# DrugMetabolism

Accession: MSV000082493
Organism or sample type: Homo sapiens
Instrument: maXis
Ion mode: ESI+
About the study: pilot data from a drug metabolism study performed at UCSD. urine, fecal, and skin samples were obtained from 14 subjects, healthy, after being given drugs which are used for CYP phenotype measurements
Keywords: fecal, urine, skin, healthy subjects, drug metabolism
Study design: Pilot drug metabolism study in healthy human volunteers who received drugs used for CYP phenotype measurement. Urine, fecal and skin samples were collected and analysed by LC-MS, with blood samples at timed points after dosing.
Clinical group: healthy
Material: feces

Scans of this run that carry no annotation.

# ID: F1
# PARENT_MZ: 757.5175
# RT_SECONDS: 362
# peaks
'757.513': 1000 | '137.104': 258 | '337.102': 244 | '473.150': 239 |
'446.259': 211 | '679.464': 191 | '663.385': 187 | '365.138': 182 |
'331.222': 148 | '755.461': 148

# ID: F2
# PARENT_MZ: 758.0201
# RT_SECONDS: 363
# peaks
'756.514': 1000 | '755.546': 350 | '337.101': 242 | '166.126': 236 |
'302.214': 229 | '589.351': 223 | '186.108': 204 | '273.191': 204 |
'672.211': 197 | '679.498': 185

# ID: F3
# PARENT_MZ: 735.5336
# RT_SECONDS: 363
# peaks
'175.131': 1000 | '117.088': 516 | '233.175': 445 | '262.194': 388 |
'291.214': 379 | '115.071': 362 | '108.082': 287 | '204.153': 285 |
'137.105': 246 | '101.094': 242

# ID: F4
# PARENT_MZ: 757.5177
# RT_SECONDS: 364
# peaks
'757.517': 1000 | '117.089': 53 | '747.542': 49 | '447.288': 43 |
'751.939': 38 | '302.720': 35 | '737.482': 35 | '331.198': 34 |
'209.264': 32 | '448.294': 32

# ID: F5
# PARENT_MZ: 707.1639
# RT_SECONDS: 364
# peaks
'707.165': 1000 | '365.135': 180 | '372.102': 152 | '366.139': 138 |
'373.099': 97 | '367.153': 78 | '224.067': 76 | '357.071': 71 |
'209.023': 66 | '356.082': 66

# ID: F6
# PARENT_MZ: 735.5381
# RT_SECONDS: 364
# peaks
'233.174': 1000 | '175.131': 893 | '117.088': 674 | '262.197': 637 |
'137.106': 550 | '157.121': 448 | '108.082': 435 | '204.155': 435 |
'176.136': 366 | '425.311': 308

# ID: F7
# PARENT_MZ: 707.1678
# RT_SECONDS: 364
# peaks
'707.169': 1000 | '373.099': 164 | '223.062': 85 | '365.139': 76 |
'225.046': 69 | '355.079': 69 | '356.074': 63 | '372.102': 60 |
'432.092': 53 | '430.096': 52

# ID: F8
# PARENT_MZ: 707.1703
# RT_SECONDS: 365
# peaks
'707.168': 1000 | '365.133': 382 | '373.106': 121 | '300.059': 83 |
'301.059': 83 | '355.064': 80 | '367.138': 80 | '225.039': 67 |
'429.095': 67 | '371.101': 59

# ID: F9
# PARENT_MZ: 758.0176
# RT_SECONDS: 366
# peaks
'758.021': 1000 | '756.509': 586 | '337.099': 250 | '349.259': 81 |
'755.545': 80 | '348.200': 72 | '667.349': 71 | '756.045': 71 |
'137.100': 67 | '186.126': 67

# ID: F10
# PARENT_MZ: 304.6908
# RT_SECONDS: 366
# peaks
'171.975': 1000 | '293.178': 312 | '139.985': 304 | '287.201': 179 |
'91.048': 156 | '303.140': 152 | '187.022': 138 | '272.148': 138 |
'157.100': 120 | '227.136': 120

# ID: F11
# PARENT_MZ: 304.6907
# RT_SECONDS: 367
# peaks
'293.178': 1000 | '171.977': 870 | '139.985': 757 | '262.828': 477 |
'294.172': 458 | '244.183': 411 | '269.193': 411 | '251.029': 299 |
'116.970': 234 | '147.116': 234

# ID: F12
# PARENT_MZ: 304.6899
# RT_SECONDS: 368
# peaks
'139.987': 1000 | '294.178': 713 | '293.186': 648 | '280.900': 574 |
'232.157': 315 | '193.077': 296 | '260.220': 278 | '250.896': 268 |
'81.065': 250 | '176.968': 250

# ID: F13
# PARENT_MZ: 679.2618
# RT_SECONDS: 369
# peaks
'365.137': 1000 | '337.104': 636 | '366.137': 340 | '338.111': 108 |
'266.840': 99 | '677.499': 98 | '367.137': 89 | '228.816': 76 |
'273.184': 61 | '407.198': 42

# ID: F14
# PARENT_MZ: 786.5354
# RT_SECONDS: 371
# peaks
'786.535': 1000 | '783.868': 119 | '337.107': 87 | '784.287': 87 |
'302.707': 83 | '446.230': 83 | '618.400': 78 | '215.137': 75 |
'223.094': 75 | '426.141': 75

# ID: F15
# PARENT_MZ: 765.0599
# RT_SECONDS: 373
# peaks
'175.131': 1000 | '117.088': 617 | '108.084': 593 | '233.175': 556 |
'115.072': 494 | '291.219': 432 | '157.123': 374 | '204.153': 355 |
'195.145': 324 | '87.040': 269

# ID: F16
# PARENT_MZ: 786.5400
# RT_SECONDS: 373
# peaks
'786.542': 1000 | '117.087': 72 | '365.136': 54 | '337.103': 50 |
'784.532': 41 | '484.322': 39 | '157.123': 37 | '259.136': 36 |
'621.424': 34 | '783.863': 30

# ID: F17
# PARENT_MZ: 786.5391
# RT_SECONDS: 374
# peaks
'786.539': 1000 | '784.062': 150 | '365.137': 105 | '117.091': 75 |
'679.458': 50 | '784.521': 50 | '564.374': 44 | '782.511': 44 |
'784.177': 42 | '777.319': 41

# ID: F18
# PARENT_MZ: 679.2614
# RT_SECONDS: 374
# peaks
'365.137': 1000 | '337.105': 427 | '366.137': 218 | '338.106': 133 |
'677.443': 87 | '248.177': 81 | '554.376': 75 | '371.241': 61 |
'525.359': 55 | '117.089': 54

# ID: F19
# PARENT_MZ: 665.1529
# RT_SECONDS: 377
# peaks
'663.449': 1000 | '233.174': 868 | '175.130': 700 | '117.087': 680 |
'166.126': 479 | '551.333': 475 | '607.394': 422 | '137.104': 346 |
'99.079': 304 | '495.269': 267

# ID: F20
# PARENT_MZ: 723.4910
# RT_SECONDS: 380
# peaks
'663.458': 1000 | '664.456': 495 | '607.388': 387 | '685.437': 326 |
'495.263': 317 | '551.329': 270 | '686.439': 145 | '608.390': 144 |
'496.276': 122 | '117.085': 81

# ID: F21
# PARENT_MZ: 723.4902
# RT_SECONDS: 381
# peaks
'663.453': 1000 | '664.457': 427 | '607.393': 346 | '685.439': 308 |
'551.328': 293 | '495.263': 207 | '608.394': 134 | '686.451': 101 |
'552.324': 74 | '439.201': 71

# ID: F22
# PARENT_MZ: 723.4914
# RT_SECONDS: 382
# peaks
'663.453': 1000 | '664.456': 437 | '607.389': 434 | '685.436': 371 |
'551.327': 320 | '495.267': 196 | '608.395': 177 | '665.461': 147 |
'552.334': 104 | '686.433': 80

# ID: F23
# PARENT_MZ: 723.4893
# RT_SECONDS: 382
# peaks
'663.454': 1000 | '664.459': 431 | '607.394': 354 | '685.435': 281 |
'551.327': 214 | '495.267': 187 | '608.391': 131 | '665.461': 130 |
'686.434': 87 | '439.201': 73

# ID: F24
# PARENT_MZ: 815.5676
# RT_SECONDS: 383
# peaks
'815.561': 1000 | '813.081': 113 | '338.121': 62 | '813.586': 59 |
'233.172': 48 | '337.109': 46 | '175.134': 38 | '670.956': 31 |
'663.445': 29 | '235.189': 29

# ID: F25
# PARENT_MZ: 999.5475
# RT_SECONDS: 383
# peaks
'337.106': 1000 | '685.435': 219 | '338.108': 216 | '117.084': 55 |
'233.170': 55 | '686.444': 44 | '175.132': 44 | '339.118': 32 |
'157.118': 27 | '407.806': 26

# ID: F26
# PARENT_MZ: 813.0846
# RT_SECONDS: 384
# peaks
'152.080': 1000 | '247.832': 830 | '229.108': 805 | '221.089': 732 |
'256.145': 732 | '267.173': 732 | '336.953': 708 | '810.626': 708 |
'685.442': 683 | '355.070': 659

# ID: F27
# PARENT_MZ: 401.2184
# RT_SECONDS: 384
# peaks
'352.679': 1000 | '353.681': 496 | '378.002': 423 | '353.175': 280 |
'377.007': 234 | '378.999': 180 | '367.995': 161 | '389.706': 140 |
'399.318': 125 | '347.986': 121

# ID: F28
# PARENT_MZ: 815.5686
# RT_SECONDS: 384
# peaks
'815.557': 1000 | '215.140': 77 | '813.594': 71 | '447.291': 65 |
'663.461': 61 | '149.080': 54 | '813.916': 48 | '355.069': 43 |
'316.206': 39 | '811.429': 39

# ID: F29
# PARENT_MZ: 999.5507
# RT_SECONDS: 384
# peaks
'337.105': 1000 | '338.108': 324 | '685.445': 149 | '175.136': 52 |
'233.171': 50 | '687.443': 49 | '115.072': 48 | '999.560': 44 |
'117.087': 37 | '686.429': 37

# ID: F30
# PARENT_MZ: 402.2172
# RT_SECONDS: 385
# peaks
'352.682': 1000 | '353.679': 329 | '353.177': 309 | '368.000': 233 |
'278.082': 204 | '390.212': 195 | '379.002': 184 | '373.698': 181 |
'354.685': 140 | '354.178': 134

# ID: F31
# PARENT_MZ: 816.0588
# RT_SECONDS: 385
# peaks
'816.064': 1000 | '355.071': 193 | '445.122': 145 | '503.109': 143 |
'223.066': 128 | '814.540': 124 | '299.066': 115 | '813.641': 100 |
'663.468': 93 | '266.155': 85

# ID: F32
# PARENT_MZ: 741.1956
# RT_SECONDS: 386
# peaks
'299.063': 1000 | '503.107': 423 | '429.089': 332 | '281.051': 254 |
'239.094': 227 | '504.109': 220 | '359.030': 203 | '225.043': 198 |
'355.070': 190 | '300.062': 182

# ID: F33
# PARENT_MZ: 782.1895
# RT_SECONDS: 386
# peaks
'782.187': 1000 | '372.099': 324 | '371.107': 318 | '446.120': 247 |
'223.063': 210 | '357.066': 145 | '373.113': 136 | '87.039': 119 |
'429.084': 119 | '117.088': 114

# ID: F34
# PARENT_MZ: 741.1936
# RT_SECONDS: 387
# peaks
'299.062': 1000 | '503.109': 682 | '359.033': 334 | '429.088': 325 |
'504.115': 229 | '355.071': 221 | '415.036': 175 | '300.065': 174 |
'430.088': 166 | '281.053': 163

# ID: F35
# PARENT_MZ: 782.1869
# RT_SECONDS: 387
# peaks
'782.187': 1000 | '373.104': 269 | '371.102': 258 | '356.085': 214 |
'337.101': 196 | '446.121': 188 | '504.109': 170 | '663.449': 162 |
'372.100': 159 | '505.116': 159

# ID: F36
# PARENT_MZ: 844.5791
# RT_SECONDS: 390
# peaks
'844.580': 1000 | '842.102': 199 | '337.106': 152 | '802.010': 126 |
'842.539': 126 | '273.183': 122 | '506.336': 119 | '302.707': 109 |
'338.111': 109 | '842.247': 109

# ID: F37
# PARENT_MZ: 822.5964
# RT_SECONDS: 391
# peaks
'175.132': 1000 | '117.088': 718 | '262.197': 688 | '233.175': 593 |
'291.218': 590 | '108.086': 424 | '101.094': 285 | '99.072': 264 |
'115.074': 264 | '157.120': 261

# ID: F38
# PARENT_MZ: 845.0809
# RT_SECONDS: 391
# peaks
'845.080': 1000 | '621.424': 99 | '337.103': 89 | '842.642': 87 |
'454.217': 79 | '299.984': 67 | '116.080': 59 | '370.991': 57 |
'117.087': 53 | '203.095': 53

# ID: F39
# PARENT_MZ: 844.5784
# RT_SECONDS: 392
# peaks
'844.585': 1000 | '842.100': 78 | '842.586': 68 | '175.131': 66 |
'186.123': 64 | '262.203': 63 | '765.509': 58 | '418.293': 56 |
'156.985': 47 | '173.124': 47

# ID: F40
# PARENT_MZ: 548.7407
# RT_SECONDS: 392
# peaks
'108.083': 1000 | '117.089': 827 | '175.133': 480 | '137.104': 465 |
'233.170': 315 | '145.102': 291 | '408.291': 260 | '531.524': 236 |
'215.189': 228 | '510.461': 228

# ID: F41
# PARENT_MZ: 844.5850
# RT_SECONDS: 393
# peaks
'844.577': 1000 | '842.657': 57 | '186.121': 53 | '842.599': 49 |
'842.132': 48 | '99.078': 46 | '841.569': 45 | '563.378': 44 |
'505.388': 38 | '841.270': 37

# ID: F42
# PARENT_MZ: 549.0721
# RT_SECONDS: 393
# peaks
'108.083': 1000 | '117.087': 917 | '166.124': 609 | '233.177': 474 |
'137.108': 451 | '175.129': 353 | '524.906': 338 | '494.012': 316 |
'230.984': 286 | '115.962': 271

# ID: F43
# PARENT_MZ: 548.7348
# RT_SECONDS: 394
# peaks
'175.136': 1000 | '108.083': 914 | '137.105': 807 | '117.089': 800 |
'99.076': 743 | '233.171': 521 | '87.042': 493 | '118.091': 457 |
'425.313': 257 | '146.109': 250

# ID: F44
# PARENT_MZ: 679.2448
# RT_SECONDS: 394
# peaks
'365.136': 1000 | '337.107': 629 | '366.139': 290 | '365.098': 151 |
'338.114': 67 | '367.140': 45 | '677.445': 40 | '99.078': 32 |
'192.992': 31 | '282.279': 31

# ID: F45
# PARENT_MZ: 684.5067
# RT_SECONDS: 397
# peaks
'175.132': 1000 | '117.090': 556 | '337.106': 475 | '108.084': 462 |
'367.151': 400 | '137.103': 300 | '681.575': 288 | '204.152': 262 |
'157.116': 256 | '366.133': 256

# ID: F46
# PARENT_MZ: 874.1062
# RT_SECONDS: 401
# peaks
'874.102': 1000 | '871.121': 180 | '871.663': 125 | '175.137': 121 |
'288.864': 111 | '872.120': 108 | '280.204': 105 | '420.039': 98 |
'117.084': 75 | '338.116': 75

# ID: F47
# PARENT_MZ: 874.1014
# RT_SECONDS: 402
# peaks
'874.097': 1000 | '872.581': 271 | '215.141': 121 | '214.142': 93 |
'872.135': 85 | '401.981': 78 | '184.211': 72 | '841.233': 72 |
'715.052': 70 | '273.197': 67

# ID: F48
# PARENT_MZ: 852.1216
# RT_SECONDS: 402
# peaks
'233.175': 1000 | '175.131': 579 | '117.088': 436 | '115.072': 362 |
'291.217': 293 | '137.104': 267 | '99.077': 231 | '262.198': 212 |
'231.159': 207 | '291.718': 198

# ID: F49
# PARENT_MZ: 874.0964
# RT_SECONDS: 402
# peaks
'874.101': 1000 | '244.164': 108 | '872.589': 108 | '186.121': 87 |
'871.609': 72 | '217.110': 70 | '866.153': 63 | '189.123': 61 |
'871.103': 59 | '157.101': 56

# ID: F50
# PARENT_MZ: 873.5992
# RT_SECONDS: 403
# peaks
'873.599': 1000 | '871.630': 97 | '871.126': 79 | '337.106': 63 |
'563.374': 63 | '99.077': 60 | '407.834': 56 | '795.550': 47 |
'186.122': 45 | '185.123': 40

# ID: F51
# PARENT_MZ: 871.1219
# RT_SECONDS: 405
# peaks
'337.106': 1000 | '233.194': 971 | '255.160': 912 | '867.295': 853 |
'397.264': 824 | '853.582': 824 | '302.201': 765 | '329.194': 765 |
'822.955': 735 | '265.201': 706

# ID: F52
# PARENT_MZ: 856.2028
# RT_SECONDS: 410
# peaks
'856.210': 1000 | '373.095': 748 | '372.105': 683 | '357.071': 590 |
'355.071': 511 | '429.077': 503 | '356.073': 489 | '223.062': 446 |
'299.057': 410 | '300.074': 345

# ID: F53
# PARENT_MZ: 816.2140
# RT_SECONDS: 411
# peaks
'355.072': 1000 | '299.060': 530 | '415.035': 313 | '239.094': 302 |
'356.068': 291 | '357.066': 282 | '281.052': 262 | '429.090': 188 |
'167.054': 168 | '419.005': 145

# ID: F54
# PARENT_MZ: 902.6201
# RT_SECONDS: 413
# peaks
'902.621': 1000 | '389.247': 144 | '348.202': 120 | '796.553': 120 |
'563.376': 113 | '115.075': 99 | '81.026': 92 | '185.107': 92 |
'319.105': 89 | '577.411': 86

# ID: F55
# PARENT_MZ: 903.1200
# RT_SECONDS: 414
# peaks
'903.125': 1000 | '901.615': 355 | '900.143': 220 | '175.134': 137 |
'679.459': 109 | '389.894': 105 | '899.398': 105 | '900.104': 96 |
'795.540': 93 | '836.059': 89

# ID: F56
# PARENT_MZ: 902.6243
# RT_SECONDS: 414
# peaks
'902.619': 1000 | '900.648': 204 | '900.143': 129 | '215.147': 83 |
'302.189': 78 | '889.611': 65 | '186.128': 59 | '235.157': 57 |
'561.421': 49 | '723.230': 49

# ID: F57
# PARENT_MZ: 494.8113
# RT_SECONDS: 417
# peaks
'489.807': 1000 | '426.796': 728 | '471.796': 655 | '336.799': 510 |
'381.799': 310 | '318.794': 307 | '408.788': 255 | '379.808': 200 |
'363.774': 159 | '453.799': 159

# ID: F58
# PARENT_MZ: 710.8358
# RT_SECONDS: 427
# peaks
'365.137': 1000 | '366.139': 505 | '195.148': 209 | '137.103': 194 |
'99.078': 148 | '115.071': 146 | '108.083': 144 | '117.086': 125 |
'215.152': 118 | '101.092': 99

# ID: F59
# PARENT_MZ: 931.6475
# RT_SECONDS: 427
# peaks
'931.649': 1000 | '929.672': 372 | '387.004': 122 | '929.155': 119 |
'611.026': 106 | '340.825': 103 | '685.135': 103 | '693.005': 99 |
'795.490': 99 | '929.459': 93

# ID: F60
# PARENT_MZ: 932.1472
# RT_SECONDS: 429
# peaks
'932.143': 1000 | '929.669': 112 | '929.172': 90 | '929.139': 65 |
'759.049': 55 | '930.169': 51 | '99.081': 46 | '795.514': 46 |
'866.677': 40 | '133.086': 37

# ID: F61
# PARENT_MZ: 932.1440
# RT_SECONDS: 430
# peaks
'932.144': 1000 | '149.860': 105 | '929.677': 91 | '322.156': 60 |
'796.047': 57 | '505.340': 53 | '414.256': 50 | '737.490': 44 |
'911.625': 44 | '921.664': 44

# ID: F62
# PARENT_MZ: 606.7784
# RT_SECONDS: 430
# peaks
'117.089': 1000 | '175.129': 479 | '137.103': 431 | '233.177': 244 |
'215.168': 222 | '108.084': 212 | '166.126': 183 | '204.150': 141 |
'115.072': 135 | '310.303': 125

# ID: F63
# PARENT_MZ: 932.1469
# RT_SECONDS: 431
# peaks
'932.143': 1000 | '929.163': 138 | '929.664': 113 | '930.623': 79 |
'924.663': 59 | '698.559': 56 | '87.048': 55 | '271.834': 53 |
'331.212': 53 | '619.407': 51

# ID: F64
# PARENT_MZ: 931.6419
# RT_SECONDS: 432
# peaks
'931.638': 1000 | '563.388': 181 | '244.164': 167 | '929.178': 167 |
'505.354': 161 | '621.420': 89 | '177.123': 86 | '395.805': 86 |
'806.290': 81 | '929.081': 78

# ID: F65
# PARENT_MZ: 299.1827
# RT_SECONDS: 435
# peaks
'299.184': 1000 | '254.174': 111 | '208.901': 96 | '251.149': 86 |
'137.066': 83 | '221.119': 73 | '237.048': 73 | '257.908': 73 |
'256.996': 67 | '281.178': 67

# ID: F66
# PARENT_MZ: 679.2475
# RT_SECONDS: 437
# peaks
'365.138': 1000 | '337.106': 576 | '366.142': 354 | '338.109': 83 |
'339.110': 42 | '366.190': 40 | '189.040': 33 | '632.966': 29 |
'468.977': 28 | '483.264': 27

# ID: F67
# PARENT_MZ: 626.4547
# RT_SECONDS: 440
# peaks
'623.032': 1000 | '624.034': 342 | '541.007': 109 | '622.028': 58 |
'289.941': 42 | '212.917': 39 | '623.095': 38 | '290.929': 34 |
'246.924': 33 | '108.082': 32

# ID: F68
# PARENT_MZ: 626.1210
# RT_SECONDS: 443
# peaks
'623.032': 1000 | '624.033': 162 | '622.026': 138 | '541.006': 97 |
'540.003': 42 | '245.935': 41 | '243.947': 38 | '393.974': 32 |
'246.920': 31 | '289.946': 30

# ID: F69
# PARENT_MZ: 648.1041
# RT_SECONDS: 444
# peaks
'337.105': 1000 | '648.103': 131 | '338.112': 117 | '339.108': 38 |
'625.450': 37 | '194.773': 36 | '206.136': 34 | '157.123': 31 |
'481.253': 31 | '646.437': 31

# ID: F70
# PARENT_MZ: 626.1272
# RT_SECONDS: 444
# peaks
'623.032': 1000 | '624.033': 169 | '622.027': 159 | '541.009': 72 |
'243.941': 46 | '245.937': 46 | '247.932': 35 | '559.021': 31 |
'287.951': 30 | '289.946': 26

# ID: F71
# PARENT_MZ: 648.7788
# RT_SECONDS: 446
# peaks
'337.107': 1000 | '338.107': 126 | '648.782': 112 | '157.120': 52 |
'634.433': 41 | '117.088': 38 | '264.180': 38 | '339.114': 34 |
'137.105': 30 | '190.898': 27

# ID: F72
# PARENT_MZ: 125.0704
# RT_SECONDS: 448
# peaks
'115.961': 1000 | '116.969': 274 | '84.041': 202 | '102.953': 150 |
'83.056': 105 | '108.057': 49 | '101.946': 47 | '102.935': 43 |
'117.954': 37

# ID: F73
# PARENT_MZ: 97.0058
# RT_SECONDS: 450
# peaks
'79.996': 1000 | '97.005': 867
